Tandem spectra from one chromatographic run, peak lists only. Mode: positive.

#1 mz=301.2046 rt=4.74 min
strong (>30%): 131.0615 145.0779 159.0939 117.0437 91.0257 119.0592 133.0766 157.0808 301.2045 105.0419
medium (5-30%): 173.1134 185.1143 143.0630 187.1298 135.0940 93.0414 129.0440 161.1094 241.1760 197.1161 183.0978 195.0994 160.0982 107.0584 81.0393 199.1304 121.0768 149.0755

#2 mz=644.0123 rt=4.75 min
strong (>30%): 331.1252 349.1389
medium (5-30%): 332.1271 329.1138 350.1383 367.1714 333.1642 351.1770 330.1116 333.1269
weak (<5%): 315.1530 368.1794 317.2007 347.1411 334.1680 348.1389 369.1778 299.1859 335.1170 334.1322 351.1388 621.3911 301.2002 385.1860 349.2278 625.3798 644.0119 316.1616

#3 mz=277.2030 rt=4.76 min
strong (>30%): 93.0409 91.0251 79.0236 107.0581 135.0925 121.0757
medium (5-30%): 105.0424 95.0568 133.0767 81.0397 119.0597 149.1101 109.0736 94.0445 147.0945 105.0171 95.0208 77.0076 108.0614 277.2035 145.0779 131.0614
weak (<5%): 143.0627 67.0213 92.0287 122.0788 159.0952 136.0971

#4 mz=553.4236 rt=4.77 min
strong (>30%): 553.4240
medium (5-30%): 535.4117 159.0937 197.1135 227.1623 133.0764 171.0954 145.0774 185.1116 105.0413 383.2850 119.0613 131.0603 129.0461 157.0804 161.1089 147.0943 536.4147 313.2072 107.0575 187.1302 277.2021 342.2439 121.0765 289.2047 173.1112 517.4081 209.1371

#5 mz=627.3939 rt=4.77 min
strong (>30%): 333.1641 351.1754 315.1531 624.0337
medium (5-30%): 334.1669 352.1786 316.1575 339.1524 625.0378 317.1957
weak (<5%): 542.0073 357.1647 353.1794 369.1870 317.1569 335.1635 337.1560 325.1584 337.2230 374.1902 356.1855 358.1717 363.1837 361.2212 591.3748 622.0255 447.1396 307.1476

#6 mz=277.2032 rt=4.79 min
strong (>30%): 93.0413 107.0584 91.0250 79.0230 133.0762 105.0421
medium (5-30%): 119.0597 95.0568 121.0754 81.0394 135.0933 149.1095 147.0936 131.0612 117.0423 77.0064 67.0212 109.0747 105.0177 145.0798 129.0445 148.9994 277.1999 143.0610 94.0446 122.0775 134.0829 109.0385

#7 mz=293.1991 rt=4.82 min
strong (>30%): 293.1992
medium (5-30%): 91.0248 93.0421 145.0790 117.0425 119.0592 133.0779 105.0429 107.0576 131.0612 81.0391 165.1046 291.1808 171.0995 161.1095 143.0632 185.1143 149.0731 147.0939
weak (<5%): 129.0436 137.0713 157.0780 275.1857 135.0920 175.0895 134.0832 177.1063 273.1242

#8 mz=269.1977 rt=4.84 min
strong (>30%): 155.0843 141.1039
medium (5-30%): 81.0396 95.0568 223.1890 123.0909 93.0409 156.0871
weak (<5%): 97.0725 109.0743 79.0240 113.0333 107.0574 91.0245 121.0750 113.0690 135.0925 186.2022 119.0602 167.1217 125.0705 205.1744 67.0214 105.0431 85.0707 149.1102 99.0144 149.0757

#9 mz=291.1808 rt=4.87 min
strong (>30%): 219.1576 91.0253 291.1810 205.1409 93.0405
medium (5-30%): 105.0412 131.0609 117.0441 109.0369 133.0771 119.0591 79.0230 95.0569 121.0743 135.0930 159.0926 67.0239 220.1599 121.0394 145.0779 107.0232 77.0073 123.0561 107.0584 151.0907 187.1301 128.0363 201.1491

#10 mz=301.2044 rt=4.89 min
strong (>30%): 131.0609 145.0781 117.0439 161.1104 159.0951 119.0598 301.2043 173.1116 91.0248 105.0422 133.0764 143.0620 171.0955 169.0805
medium (5-30%): 157.0786 129.0451 155.0630 237.1470 195.0983 93.0411 107.0583 185.1127 95.0568 147.0937 181.0818 81.0399 187.1290 174.1189

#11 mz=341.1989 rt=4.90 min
strong (>30%): 339.1544 192.0846 324.2234 339.1811 296.2247 162.0696 341.2015 325.2225 146.0743 131.0617 174.0709 120.0543 143.0642 119.0604 133.0776 301.2045 164.0805 134.0709 147.0941 91.0261 148.0927 161.1086 180.0848 105.0440 216.9101
medium (5-30%): 129.0480 173.1071 282.2106

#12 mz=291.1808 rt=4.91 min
strong (>30%): 219.1576 91.0254 79.0236 105.0431 119.0593 133.0780
medium (5-30%): 93.0402 107.0595 145.0774 131.0619 117.0444 135.0945 81.0387 109.0386 109.0749 137.0736 147.0933 121.0398 107.0207 161.1116 169.0822 103.0280 159.0956 185.1139 149.0717 85.0359 95.0565 123.0884

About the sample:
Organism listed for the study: Rivulariaceae
MS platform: maXis
Study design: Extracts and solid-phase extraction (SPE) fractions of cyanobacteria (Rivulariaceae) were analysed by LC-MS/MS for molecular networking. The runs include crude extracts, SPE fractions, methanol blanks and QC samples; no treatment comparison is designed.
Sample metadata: method: C18 reversed phase LC-MS/MS, maXis Q-TOF, ESI
Study: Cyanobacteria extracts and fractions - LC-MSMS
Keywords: Rivulariaceae, Cyanobacteria
